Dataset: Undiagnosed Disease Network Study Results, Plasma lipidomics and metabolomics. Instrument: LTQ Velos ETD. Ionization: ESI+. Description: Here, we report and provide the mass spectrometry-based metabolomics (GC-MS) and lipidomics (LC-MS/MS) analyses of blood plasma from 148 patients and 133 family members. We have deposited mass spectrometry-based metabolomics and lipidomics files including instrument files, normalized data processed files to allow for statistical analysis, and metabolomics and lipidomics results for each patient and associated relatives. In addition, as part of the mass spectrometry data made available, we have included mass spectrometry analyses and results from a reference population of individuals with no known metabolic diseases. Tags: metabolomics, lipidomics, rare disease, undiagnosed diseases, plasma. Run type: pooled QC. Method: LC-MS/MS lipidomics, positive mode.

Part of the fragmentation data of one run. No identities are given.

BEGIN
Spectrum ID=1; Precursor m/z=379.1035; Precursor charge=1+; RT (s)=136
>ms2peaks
321.050 (100)
195.042 (74)
307.034 (21)
259.021 (13)
181.027 (11)
361.044 (10)
108.031 (7)
258.857 (6)
212.114 (6)
93.009 (5)
END

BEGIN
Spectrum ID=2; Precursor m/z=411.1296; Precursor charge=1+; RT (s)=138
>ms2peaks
227.068 (100)
127.016 (28)
197.057 (15)
353.077 (14)
179.046 (4)
END

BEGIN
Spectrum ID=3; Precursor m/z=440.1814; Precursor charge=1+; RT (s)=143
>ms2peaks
227.068 (100)
127.016 (33)
197.058 (17)
184.074 (10)
353.075 (9)
END

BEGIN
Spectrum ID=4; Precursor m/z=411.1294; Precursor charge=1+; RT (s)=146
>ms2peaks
227.068 (100)
127.016 (25)
197.058 (15)
353.078 (13)
116.886 (3)
209.227 (3)
281.111 (3)
END

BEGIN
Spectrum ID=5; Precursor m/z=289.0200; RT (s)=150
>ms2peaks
177.060 (100)
83.065 (71)
271.257 (64)
230.093 (26)
229.057 (21)
164.956 (19)
206.948 (18)
159.033 (12)
112.977 (12)
253.303 (11)
231.175 (11)
190.928 (10)
243.181 (10)
258.982 (9)
END

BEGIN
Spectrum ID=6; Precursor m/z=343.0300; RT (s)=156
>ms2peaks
255.138 (100)
261.124 (50)
197.106 (47)
137.051 (44)
211.083 (37)
269.155 (32)
122.937 (31)
283.287 (30)
183.199 (29)
325.226 (29)
195.115 (22)
239.244 (22)
139.131 (20)
285.074 (18)
END

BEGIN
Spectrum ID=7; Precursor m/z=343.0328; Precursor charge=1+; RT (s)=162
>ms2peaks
255.249 (100)
197.145 (44)
261.114 (34)
325.182 (30)
123.031 (20)
210.988 (14)
181.155 (13)
255.996 (13)
313.359 (13)
183.088 (11)
178.980 (11)
137.115 (11)
185.180 (7)
311.174 (7)
END

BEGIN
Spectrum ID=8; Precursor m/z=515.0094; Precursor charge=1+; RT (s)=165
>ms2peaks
186.996 (100)
268.999 (51)
104.992 (33)
END

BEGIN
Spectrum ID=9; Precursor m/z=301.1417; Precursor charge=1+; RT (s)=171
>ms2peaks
284.072 (100)
213.119 (75)
283.071 (73)
301.145 (67)
219.017 (45)
241.249 (42)
245.121 (38)
197.117 (31)
257.037 (27)
255.215 (27)
227.030 (25)
123.084 (23)
170.968 (20)
269.060 (19)
END

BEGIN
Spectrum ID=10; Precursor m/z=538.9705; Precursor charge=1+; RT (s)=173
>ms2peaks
456.857 (100)
374.858 (83)
292.950 (14)
479.246 (7)
521.183 (4)
373.441 (4)
522.126 (3)
357.051 (3)
495.072 (3)
END

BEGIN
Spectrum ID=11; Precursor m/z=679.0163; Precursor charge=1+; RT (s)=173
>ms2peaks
268.998 (100)
186.996 (43)
128.954 (34)
104.992 (9)
350.892 (7)
197.079 (6)
137.057 (5)
432.907 (5)
350.932 (5)
268.922 (5)
338.676 (5)
645.130 (5)
114.030 (4)
207.030 (4)
END

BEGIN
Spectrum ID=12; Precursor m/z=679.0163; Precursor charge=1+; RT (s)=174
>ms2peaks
661.400 (100)
596.880 (92)
514.865 (73)
597.612 (27)
662.412 (26)
634.962 (23)
593.961 (22)
618.770 (19)
481.107 (19)
209.060 (17)
433.080 (16)
519.301 (15)
457.198 (14)
646.382 (13)
END

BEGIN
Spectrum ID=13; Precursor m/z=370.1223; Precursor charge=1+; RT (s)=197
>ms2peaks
322.116 (100)
338.038 (40)
352.285 (30)
353.233 (12)
283.097 (11)
294.057 (11)
284.945 (9)
370.118 (8)
259.286 (8)
161.114 (7)
243.129 (7)
273.214 (7)
156.011 (6)
311.153 (6)
END

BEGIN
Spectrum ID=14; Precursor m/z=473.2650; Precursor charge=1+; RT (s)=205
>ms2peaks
455.259 (100)
415.272 (50)
137.008 (40)
441.259 (36)
313.197 (34)
428.171 (30)
456.326 (29)
413.021 (24)
385.102 (24)
343.066 (24)
267.071 (22)
371.144 (21)
255.143 (18)
388.674 (17)
END

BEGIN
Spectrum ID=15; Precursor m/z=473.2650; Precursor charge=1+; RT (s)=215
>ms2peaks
455.283 (100)
415.142 (35)
413.098 (28)
385.243 (23)
456.225 (22)
267.140 (21)
388.041 (17)
399.134 (16)
375.108 (15)
417.082 (15)
313.228 (12)
340.972 (12)
327.272 (11)
279.256 (9)
END

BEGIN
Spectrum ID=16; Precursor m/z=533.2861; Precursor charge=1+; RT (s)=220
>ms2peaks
501.194 (100)
469.112 (70)
515.138 (49)
524.681 (18)
443.088 (14)
473.132 (11)
457.341 (10)
475.148 (8)
497.487 (8)
445.179 (7)
391.006 (6)
253.102 (6)
435.035 (6)
327.088 (6)
END

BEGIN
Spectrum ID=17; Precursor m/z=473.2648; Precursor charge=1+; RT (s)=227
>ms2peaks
455.239 (100)
415.146 (72)
413.035 (39)
384.989 (38)
270.946 (34)
456.282 (31)
417.240 (31)
437.365 (27)
429.015 (21)
353.128 (21)
282.948 (21)
253.090 (18)
438.321 (18)
399.154 (18)
END

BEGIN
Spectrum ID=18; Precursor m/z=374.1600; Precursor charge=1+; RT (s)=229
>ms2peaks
374.156 (100)
176.082 (52)
177.086 (11)
148.051 (2)
END

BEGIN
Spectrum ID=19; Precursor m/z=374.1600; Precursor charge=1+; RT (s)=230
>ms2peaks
176.077 (100)
357.268 (54)
356.146 (38)
177.112 (29)
314.153 (19)
315.211 (14)
257.264 (14)
169.061 (12)
311.060 (10)
339.372 (8)
355.276 (8)
289.122 (8)
325.090 (8)
316.229 (7)
END

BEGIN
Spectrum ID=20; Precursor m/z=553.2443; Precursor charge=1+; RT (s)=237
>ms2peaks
495.190 (100)
439.128 (50)
195.042 (20)
369.179 (12)
471.715 (6)
214.071 (6)
91.882 (6)
404.137 (6)
530.132 (6)
167.854 (6)
END

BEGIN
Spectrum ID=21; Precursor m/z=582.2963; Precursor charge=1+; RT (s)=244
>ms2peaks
495.191 (100)
439.128 (65)
195.042 (30)
369.183 (15)
313.120 (5)
END

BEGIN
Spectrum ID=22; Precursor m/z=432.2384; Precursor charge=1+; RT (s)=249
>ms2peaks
415.165 (100)
414.222 (30)
396.340 (21)
387.218 (4)
END

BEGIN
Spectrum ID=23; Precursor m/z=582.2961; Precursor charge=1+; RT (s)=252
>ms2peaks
495.191 (100)
439.128 (73)
195.042 (34)
369.183 (17)
313.121 (5)
165.031 (4)
END

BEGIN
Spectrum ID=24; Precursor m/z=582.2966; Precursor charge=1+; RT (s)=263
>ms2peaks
495.192 (100)
439.129 (73)
195.042 (33)
369.183 (15)
313.120 (5)
END

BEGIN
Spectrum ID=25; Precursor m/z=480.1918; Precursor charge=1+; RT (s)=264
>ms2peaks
407.102 (100)
463.165 (58)
179.047 (29)
351.040 (14)
180.041 (8)
480.193 (8)
424.132 (6)
423.134 (4)
275.009 (4)
END

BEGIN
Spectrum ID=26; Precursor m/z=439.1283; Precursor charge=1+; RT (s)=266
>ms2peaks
313.062 (100)
194.973 (69)
382.964 (34)
283.042 (9)
164.931 (4)
END

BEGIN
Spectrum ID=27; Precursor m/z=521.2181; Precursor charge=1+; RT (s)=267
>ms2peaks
502.547 (100)
503.428 (73)
504.242 (49)
413.972 (48)
264.232 (27)
392.261 (27)
461.150 (16)
284.950 (14)
490.484 (13)
280.275 (12)
291.204 (11)
489.412 (8)
485.301 (8)
429.173 (8)
END

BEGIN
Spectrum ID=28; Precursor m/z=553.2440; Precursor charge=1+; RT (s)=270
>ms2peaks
495.190 (100)
439.127 (61)
195.041 (24)
427.326 (8)
369.186 (8)
278.898 (6)
511.189 (6)
462.378 (6)
212.047 (6)
316.733 (5)
END

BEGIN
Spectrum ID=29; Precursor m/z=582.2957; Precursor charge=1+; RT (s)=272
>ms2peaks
495.191 (100)
439.128 (69)
195.042 (26)
369.183 (18)
313.120 (6)
END

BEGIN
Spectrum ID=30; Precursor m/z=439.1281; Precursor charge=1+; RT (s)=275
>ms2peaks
195.014 (100)
313.106 (95)
383.011 (47)
283.183 (6)
164.964 (5)
259.076 (4)
END

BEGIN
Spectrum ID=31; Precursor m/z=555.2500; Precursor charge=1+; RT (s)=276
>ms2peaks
496.096 (100)
497.090 (82)
495.071 (34)
END

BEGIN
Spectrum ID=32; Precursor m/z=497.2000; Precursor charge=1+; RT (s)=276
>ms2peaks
441.134 (100)
440.132 (91)
497.197 (85)
195.042 (79)
370.186 (60)
371.189 (48)
196.045 (34)
314.124 (31)
197.046 (27)
181.026 (26)
369.183 (19)
315.126 (18)
439.128 (17)
313.120 (17)
END

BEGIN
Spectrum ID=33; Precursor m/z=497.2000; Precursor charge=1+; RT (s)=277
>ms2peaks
440.091 (100)
441.029 (51)
439.158 (24)
370.151 (9)
194.976 (3)
371.141 (3)
END

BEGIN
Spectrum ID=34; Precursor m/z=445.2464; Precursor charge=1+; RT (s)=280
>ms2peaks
427.189 (100)
428.993 (85)
436.740 (28)
385.136 (23)
428.195 (21)
346.991 (14)
387.149 (14)
369.307 (13)
426.223 (13)
223.119 (13)
386.024 (12)
383.982 (11)
357.128 (10)
284.922 (10)
END

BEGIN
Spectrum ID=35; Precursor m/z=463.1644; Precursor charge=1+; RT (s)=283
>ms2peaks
407.044 (100)
274.978 (21)
351.074 (9)
445.274 (5)
253.048 (4)
END

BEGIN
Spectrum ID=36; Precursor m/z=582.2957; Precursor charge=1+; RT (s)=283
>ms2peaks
495.191 (100)
439.128 (66)
195.042 (28)
369.182 (18)
313.119 (7)
END

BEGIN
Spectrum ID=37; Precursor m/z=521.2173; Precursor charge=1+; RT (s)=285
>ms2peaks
502.409 (100)
503.366 (84)
504.239 (36)
264.225 (20)
463.197 (15)
485.342 (14)
412.820 (9)
347.192 (8)
279.174 (7)
433.117 (6)
512.942 (6)
323.338 (6)
447.162 (6)
448.110 (5)
END

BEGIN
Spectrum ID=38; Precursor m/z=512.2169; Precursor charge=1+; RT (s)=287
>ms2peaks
495.287 (100)
494.283 (39)
454.229 (11)
184.097 (11)
503.265 (10)
427.153 (8)
413.269 (6)
453.318 (5)
383.858 (4)
449.462 (4)
424.340 (4)
440.318 (3)
455.206 (3)
468.047 (3)
END

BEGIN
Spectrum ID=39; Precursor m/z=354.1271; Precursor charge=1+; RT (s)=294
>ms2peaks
336.320 (100)
103.105 (68)
337.303 (42)
209.927 (36)
322.068 (31)
294.214 (29)
175.125 (24)
308.296 (24)
266.222 (22)
320.338 (19)
335.401 (16)
253.144 (14)
278.342 (14)
318.262 (14)
END

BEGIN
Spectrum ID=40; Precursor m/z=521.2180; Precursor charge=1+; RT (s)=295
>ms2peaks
264.269 (100)
502.499 (91)
503.505 (54)
139.112 (50)
265.272 (32)
347.298 (24)
280.263 (23)
123.041 (20)
279.231 (19)
158.182 (19)
450.046 (17)
481.012 (16)
120.877 (16)
136.935 (16)
END

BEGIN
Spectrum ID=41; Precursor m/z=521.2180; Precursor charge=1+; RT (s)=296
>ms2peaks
502.516 (100)
503.365 (69)
347.331 (30)
504.345 (25)
461.128 (13)
463.204 (11)
485.349 (10)
419.161 (8)
373.210 (8)
433.145 (7)
489.344 (7)
475.403 (6)
467.401 (5)
401.339 (5)
END

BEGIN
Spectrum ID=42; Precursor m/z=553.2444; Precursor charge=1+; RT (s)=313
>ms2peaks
495.190 (100)
535.422 (20)
493.091 (12)
534.182 (7)
494.241 (6)
479.047 (6)
521.320 (6)
509.363 (5)
542.212 (5)
439.428 (4)
497.429 (4)
467.703 (4)
354.824 (4)
381.007 (3)
END

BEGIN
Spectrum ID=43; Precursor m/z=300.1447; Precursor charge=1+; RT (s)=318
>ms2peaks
283.211 (100)
282.155 (95)
264.214 (20)
142.057 (13)
114.070 (12)
212.053 (11)
268.039 (11)
226.030 (10)
239.180 (9)
215.202 (9)
141.108 (8)
258.872 (7)
254.186 (7)
123.105 (7)
END

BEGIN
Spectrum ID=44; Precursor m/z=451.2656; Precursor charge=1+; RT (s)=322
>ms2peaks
433.228 (100)
442.904 (87)
415.240 (29)
391.176 (22)
387.141 (20)
430.241 (16)
410.236 (16)
419.273 (15)
434.230 (15)
363.313 (14)
416.302 (12)
393.285 (11)
395.066 (11)
392.214 (9)
END

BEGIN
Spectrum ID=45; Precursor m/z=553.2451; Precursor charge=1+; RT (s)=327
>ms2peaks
495.104 (100)
493.037 (44)
535.237 (41)
536.337 (28)
423.189 (11)
534.254 (10)
517.362 (10)
541.367 (8)
455.061 (8)
409.273 (8)
239.266 (7)
512.487 (7)
465.331 (6)
314.901 (6)
END

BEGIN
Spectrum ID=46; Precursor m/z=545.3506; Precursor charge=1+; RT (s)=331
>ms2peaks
527.252 (100)
485.078 (73)
528.168 (36)
487.198 (30)
354.220 (19)
389.161 (18)
471.171 (18)
262.012 (17)
355.311 (16)
499.357 (15)
473.319 (15)
415.080 (14)
460.165 (14)
513.385 (14)
END

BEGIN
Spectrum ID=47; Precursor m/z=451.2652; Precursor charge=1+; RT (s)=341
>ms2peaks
433.302 (100)
415.334 (24)
391.342 (18)
112.951 (12)
393.284 (11)
434.299 (11)
225.065 (11)
321.164 (9)
392.421 (8)
409.199 (6)
351.239 (6)
277.152 (5)
363.267 (5)
410.289 (5)
END

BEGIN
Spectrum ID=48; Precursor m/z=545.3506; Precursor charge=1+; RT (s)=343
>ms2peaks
527.360 (100)
485.103 (32)
487.362 (31)
528.197 (29)
526.332 (24)
283.117 (17)
415.181 (14)
471.307 (12)
184.173 (12)
251.241 (11)
457.242 (10)
123.085 (10)
211.154 (10)
385.243 (10)
END

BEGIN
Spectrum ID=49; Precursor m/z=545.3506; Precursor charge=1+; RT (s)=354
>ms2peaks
527.324 (100)
526.239 (85)
485.117 (52)
185.939 (17)
487.275 (16)
471.256 (15)
457.307 (14)
510.181 (14)
281.119 (13)
183.952 (13)
269.128 (12)
339.306 (11)
183.029 (11)
371.136 (10)
END

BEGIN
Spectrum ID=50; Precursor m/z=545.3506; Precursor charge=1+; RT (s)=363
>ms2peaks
527.372 (100)
526.416 (85)
184.065 (27)
513.285 (15)
471.274 (12)
439.229 (12)
485.133 (11)
457.287 (11)
456.376 (10)
375.277 (10)
515.313 (10)
482.234 (10)
528.319 (9)
469.388 (9)
END

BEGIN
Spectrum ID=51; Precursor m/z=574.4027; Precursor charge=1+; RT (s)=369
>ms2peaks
375.172 (100)
431.235 (80)
487.298 (22)
377.197 (8)
319.104 (5)
408.110 (5)
501.307 (4)
183.126 (4)
207.227 (4)
341.803 (4)
251.162 (4)
217.173 (4)
END

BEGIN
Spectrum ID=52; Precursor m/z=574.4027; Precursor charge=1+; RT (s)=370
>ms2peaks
487.311 (100)
431.227 (33)
556.429 (21)
516.400 (12)
555.478 (12)
557.360 (10)
375.323 (9)
539.407 (6)
542.338 (5)
481.279 (5)
515.211 (4)
514.339 (3)
END

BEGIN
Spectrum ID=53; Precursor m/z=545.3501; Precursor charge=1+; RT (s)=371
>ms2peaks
527.318 (100)
184.136 (70)
526.269 (53)
457.299 (36)
485.391 (27)
528.747 (26)
415.318 (26)
488.372 (19)
391.263 (19)
483.283 (19)
487.015 (17)
294.251 (17)
409.123 (17)
407.399 (17)
END

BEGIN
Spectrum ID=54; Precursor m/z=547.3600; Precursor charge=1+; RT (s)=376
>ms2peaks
530.360 (100)
529.390 (56)
487.265 (23)
528.663 (15)
538.259 (14)
488.401 (8)
387.229 (7)
539.010 (6)
503.325 (6)
490.357 (5)
515.078 (5)
255.074 (4)
285.143 (4)
473.280 (4)
END

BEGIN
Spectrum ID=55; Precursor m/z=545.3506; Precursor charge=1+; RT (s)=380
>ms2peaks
527.336 (100)
183.951 (97)
526.327 (59)
485.224 (39)
487.007 (21)
209.018 (20)
307.253 (19)
281.323 (18)
528.275 (17)
289.321 (14)
191.175 (14)
113.072 (14)
339.194 (12)
325.140 (12)
END

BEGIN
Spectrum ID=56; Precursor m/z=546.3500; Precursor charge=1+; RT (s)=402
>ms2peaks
184.074 (100)
104.107 (38)
185.077 (35)
186.078 (19)
546.346 (15)
105.110 (11)
528.336 (8)
527.332 (3)
END

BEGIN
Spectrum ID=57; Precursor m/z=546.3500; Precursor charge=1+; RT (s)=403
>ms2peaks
527.263 (100)
528.258 (47)
183.993 (32)
185.002 (9)
529.306 (8)
526.591 (5)
END

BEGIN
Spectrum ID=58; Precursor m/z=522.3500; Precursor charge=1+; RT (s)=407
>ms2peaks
184.073 (100)
104.107 (40)
185.077 (35)
186.078 (22)
522.346 (22)
105.110 (12)
504.336 (10)
503.333 (3)
END

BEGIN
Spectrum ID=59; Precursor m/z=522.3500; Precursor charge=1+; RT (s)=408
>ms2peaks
503.249 (100)
504.222 (85)
183.969 (35)
184.955 (13)
185.957 (6)
502.301 (4)
END

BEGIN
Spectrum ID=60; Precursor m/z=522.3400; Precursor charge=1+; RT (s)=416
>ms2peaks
184.073 (100)
104.107 (42)
185.077 (40)
186.078 (26)
522.346 (26)
105.110 (14)
504.335 (12)
END

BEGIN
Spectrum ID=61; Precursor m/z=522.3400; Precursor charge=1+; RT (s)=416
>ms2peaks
504.340 (100)
503.369 (47)
184.067 (26)
185.025 (11)
186.022 (5)
502.359 (4)
END

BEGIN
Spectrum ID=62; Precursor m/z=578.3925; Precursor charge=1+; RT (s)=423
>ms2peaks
560.389 (100)
559.438 (81)
520.316 (69)
561.326 (38)
279.313 (15)
519.479 (9)
518.157 (8)
542.430 (7)
355.311 (7)
371.340 (7)
503.516 (6)
535.358 (6)
505.318 (6)
357.220 (5)
END

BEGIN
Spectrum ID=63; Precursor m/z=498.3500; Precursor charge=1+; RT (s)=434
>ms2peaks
184.073 (100)
185.077 (41)
186.078 (32)
104.107 (4)
END

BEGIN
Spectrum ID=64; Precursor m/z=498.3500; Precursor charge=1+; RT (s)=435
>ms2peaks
184.012 (100)
480.271 (95)
479.303 (48)
185.003 (43)
186.022 (24)
478.325 (5)
END

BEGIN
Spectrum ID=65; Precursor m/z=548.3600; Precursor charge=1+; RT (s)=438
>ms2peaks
530.295 (100)
529.282 (54)
183.996 (25)
184.964 (10)
186.006 (4)
528.356 (4)
END

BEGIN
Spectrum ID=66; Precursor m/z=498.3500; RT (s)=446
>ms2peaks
184.074 (100)
104.107 (39)
185.077 (33)
498.346 (33)
186.078 (16)
105.110 (12)
480.335 (9)
479.333 (7)
END

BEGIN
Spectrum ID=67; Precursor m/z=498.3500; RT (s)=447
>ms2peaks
479.285 (100)
184.001 (32)
480.196 (22)
184.979 (10)
104.056 (8)
END

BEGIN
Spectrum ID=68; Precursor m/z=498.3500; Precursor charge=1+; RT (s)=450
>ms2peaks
184.074 (100)
104.107 (41)
185.077 (36)
498.346 (21)
186.078 (19)
105.110 (12)
480.336 (8)
479.332 (4)
END

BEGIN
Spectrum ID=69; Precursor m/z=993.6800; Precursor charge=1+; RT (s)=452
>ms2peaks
497.297 (100)
496.357 (77)
498.263 (56)
600.405 (30)
601.368 (23)
599.401 (18)
479.282 (17)
478.323 (13)
480.276 (9)
511.292 (7)
510.293 (5)
512.283 (5)
END

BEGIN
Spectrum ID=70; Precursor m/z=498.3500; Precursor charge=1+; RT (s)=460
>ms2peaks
184.074 (100)
104.107 (42)
185.077 (39)
498.346 (29)
186.078 (26)
105.110 (15)
480.335 (10)
END

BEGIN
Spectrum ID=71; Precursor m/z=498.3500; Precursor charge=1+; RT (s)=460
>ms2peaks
480.278 (100)
479.299 (89)
184.009 (42)
185.013 (14)
104.022 (10)
186.004 (6)
478.301 (5)
105.017 (5)
END

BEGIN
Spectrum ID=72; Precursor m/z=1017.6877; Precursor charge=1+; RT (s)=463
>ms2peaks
184.074 (100)
104.107 (53)
496.341 (52)
522.356 (51)
504.345 (10)
478.330 (9)
258.110 (3)
END

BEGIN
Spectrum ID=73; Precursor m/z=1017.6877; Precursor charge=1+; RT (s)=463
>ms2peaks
522.321 (100)
496.313 (94)
625.422 (28)
599.392 (26)
478.399 (16)
504.329 (15)
536.340 (7)
510.326 (6)
END

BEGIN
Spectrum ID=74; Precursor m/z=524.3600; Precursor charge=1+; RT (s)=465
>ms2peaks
506.281 (100)
505.299 (63)
183.987 (31)
184.987 (13)
186.052 (6)
504.288 (5)
END

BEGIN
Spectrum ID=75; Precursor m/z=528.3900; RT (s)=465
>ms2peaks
184.074 (100)
104.107 (49)
528.394 (45)
510.383 (12)
END

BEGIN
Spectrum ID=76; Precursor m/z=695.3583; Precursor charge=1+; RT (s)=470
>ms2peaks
686.777 (100)
656.470 (40)
663.932 (35)
659.350 (28)
639.495 (23)
438.336 (20)
467.174 (19)
678.322 (18)
184.006 (17)
544.535 (17)
680.349 (14)
343.148 (13)
614.425 (13)
605.458 (13)
END

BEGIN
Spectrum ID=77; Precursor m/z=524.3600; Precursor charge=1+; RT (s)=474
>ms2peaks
506.286 (100)
505.319 (44)
184.039 (27)
469.048 (14)
185.025 (10)
493.461 (9)
185.993 (6)
504.283 (5)
END

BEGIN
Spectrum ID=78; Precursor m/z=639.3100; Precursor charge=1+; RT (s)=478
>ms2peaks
583.249 (100)
527.187 (28)
582.246 (21)
639.312 (15)
526.184 (12)
394.090 (7)
395.093 (7)
393.086 (5)
END

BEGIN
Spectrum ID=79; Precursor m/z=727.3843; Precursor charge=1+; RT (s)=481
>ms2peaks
669.332 (100)
613.270 (75)
369.183 (36)
557.207 (17)
670.338 (16)
614.277 (11)
727.384 (6)
313.118 (4)
525.166 (4)
370.187 (3)
END

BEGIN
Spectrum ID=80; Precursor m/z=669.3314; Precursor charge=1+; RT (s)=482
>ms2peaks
369.183 (100)
613.271 (86)
557.208 (51)
669.334 (40)
313.121 (32)
614.274 (23)
181.027 (21)
370.187 (16)
283.110 (13)
558.211 (12)
245.095 (9)
501.145 (4)
314.124 (4)
383.199 (4)
END

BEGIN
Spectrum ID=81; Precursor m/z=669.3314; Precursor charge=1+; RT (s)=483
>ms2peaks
613.328 (100)
557.188 (15)
369.174 (14)
END

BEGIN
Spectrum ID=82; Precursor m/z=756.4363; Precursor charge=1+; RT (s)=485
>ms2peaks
669.332 (100)
613.269 (97)
369.183 (49)
557.207 (27)
313.120 (9)
283.110 (4)
181.026 (3)
END

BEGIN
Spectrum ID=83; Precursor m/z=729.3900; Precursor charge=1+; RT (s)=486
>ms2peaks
671.337 (100)
615.276 (68)
670.336 (56)
614.269 (53)
370.185 (28)
369.182 (24)
613.270 (16)
559.205 (16)
558.209 (14)
700.723 (9)
150.806 (8)
639.087 (7)
475.492 (6)
249.759 (6)
END

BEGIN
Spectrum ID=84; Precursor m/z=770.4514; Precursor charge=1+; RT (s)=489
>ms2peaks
669.261 (100)
670.346 (6)
END

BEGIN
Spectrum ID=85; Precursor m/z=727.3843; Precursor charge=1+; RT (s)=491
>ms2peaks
669.332 (100)
613.268 (84)
369.183 (33)
557.200 (21)
727.387 (6)
372.689 (5)
313.118 (5)
528.414 (5)
306.790 (5)
483.740 (5)
236.980 (4)
454.028 (4)
327.808 (4)
291.706 (4)
END

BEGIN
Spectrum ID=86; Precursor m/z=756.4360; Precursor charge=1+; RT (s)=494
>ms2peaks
669.332 (100)
613.270 (96)
369.183 (45)
557.208 (27)
313.121 (9)
283.110 (3)
END

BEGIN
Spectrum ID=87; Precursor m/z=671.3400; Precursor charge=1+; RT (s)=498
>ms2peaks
615.276 (100)
370.186 (59)
614.272 (45)
369.182 (43)
559.212 (42)
371.189 (41)
558.210 (30)
181.026 (18)
314.124 (18)
313.120 (17)
315.126 (9)
284.113 (8)
283.109 (6)
245.094 (6)
END

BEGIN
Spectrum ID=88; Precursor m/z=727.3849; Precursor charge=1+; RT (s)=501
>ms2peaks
669.332 (100)
613.269 (68)
369.183 (28)
557.203 (22)
727.389 (9)
601.480 (7)
407.858 (7)
385.267 (7)
609.675 (6)
602.023 (6)
469.083 (6)
317.867 (6)
428.936 (5)
307.142 (5)
END

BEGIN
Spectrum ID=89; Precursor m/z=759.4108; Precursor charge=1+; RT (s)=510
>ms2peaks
401.209 (100)
245.094 (17)
701.359 (14)
241.062 (10)
189.031 (4)
371.198 (3)
301.156 (3)
END

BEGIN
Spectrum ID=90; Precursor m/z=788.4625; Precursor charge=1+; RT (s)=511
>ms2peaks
401.209 (100)
245.094 (20)
241.063 (12)
701.358 (10)
189.031 (5)
371.198 (4)
301.157 (3)
END

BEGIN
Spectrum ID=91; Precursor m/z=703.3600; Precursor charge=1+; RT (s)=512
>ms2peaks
402.212 (100)
401.209 (70)
245.094 (46)
403.215 (38)
241.063 (25)
246.097 (25)
189.031 (22)
242.066 (14)
190.035 (7)
247.099 (5)
END
